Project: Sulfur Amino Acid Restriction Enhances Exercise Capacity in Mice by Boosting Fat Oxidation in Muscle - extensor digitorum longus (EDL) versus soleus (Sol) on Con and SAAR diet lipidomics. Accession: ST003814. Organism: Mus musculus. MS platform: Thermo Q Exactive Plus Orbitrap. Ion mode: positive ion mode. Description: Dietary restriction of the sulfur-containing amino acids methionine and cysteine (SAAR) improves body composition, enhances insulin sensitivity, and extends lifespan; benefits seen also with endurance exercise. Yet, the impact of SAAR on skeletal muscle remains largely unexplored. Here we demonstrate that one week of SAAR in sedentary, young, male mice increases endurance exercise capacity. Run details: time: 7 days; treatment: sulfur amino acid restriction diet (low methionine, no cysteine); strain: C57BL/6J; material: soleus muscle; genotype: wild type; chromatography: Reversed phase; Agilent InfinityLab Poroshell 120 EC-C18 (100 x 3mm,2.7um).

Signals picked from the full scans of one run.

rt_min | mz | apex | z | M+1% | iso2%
5.60 | 890.220 | 4.8e5 | - | - | -
5.60 | 904.895 | 3.6e5 | - | - | -
5.60 | 890.554 | 3.5e5 | - | - | -
5.63 | 727.206 | 3.2e5 | - | - | -
5.63 | 704.942 | 3.2e5 | - | - | -
5.63 | 716.199 | 3.1e5 | 2 | 50 | -
5.63 | 749.470 | 2.6e5 | - | - | -
5.63 | 715.949 | 2.2e5 | 2 | 117 | -
5.63 | 933.912 | 2.2e5 | 3 | 162 | -
5.63 | 585.372 | 2.0e5 | - | - | -
5.63 | 726.955 | 1.9e5 | 2 | 119 | -
5.63 | 948.587 | 1.8e5 | 3 | 178 | -
5.63 | 963.263 | 1.7e5 | 3 | 141 | -
5.65 | 760.225 | 2.9e5 | - | - | -
5.65 | 738.212 | 2.8e5 | 2 | 63 | -
5.65 | 760.477 | 2.3e5 | - | - | -
5.65 | 738.463 | 1.9e5 | - | - | -
5.65 | 771.232 | 1.9e5 | - | - | -
5.65 | 978.607 | 1.9e5 | - | - | -
5.65 | 576.566 | 1.9e5 | - | - | -
5.67 | 749.219 | 2.5e5 | - | - | -
5.67 | 804.251 | 2.0e5 | - | - | -
5.67 | 782.239 | 1.8e5 | - | - | -
5.67 | 594.177 | 1.8e5 | - | - | -
5.67 | 793.245 | 1.7e5 | - | - | -
5.70 | 815.509 | 1.7e5 | - | - | -
5.84 | 408.258 | 8.7e5 | 1 | 19 | -
5.84 | 314.232 | 4.7e5 | - | - | -
5.87 | 366.248 | 1.9e5 | - | - | -
5.91 | 261.109 | 9.6e5 | 1 | 13 | -
5.94 | 480.316 | 1.9e5 | - | - | -
6.03 | 394.221 | 1.1e6 | 1 | 23 | -
6.03 | 266.172 | 3.1e5 | - | - | -
6.06 | 531.241 | 4.1e5 | - | - | -
6.06 | 555.889 | 2.0e5 | - | - | -
6.08 | 597.936 | 3.9e5 | - | - | -
6.08 | 679.314 | 3.2e5 | - | - | -
6.08 | 675.362 | 3.0e5 | - | - | -
6.08 | 406.279 | 2.0e5 | - | - | -
6.08 | 753.350 | 2.0e5 | - | - | -
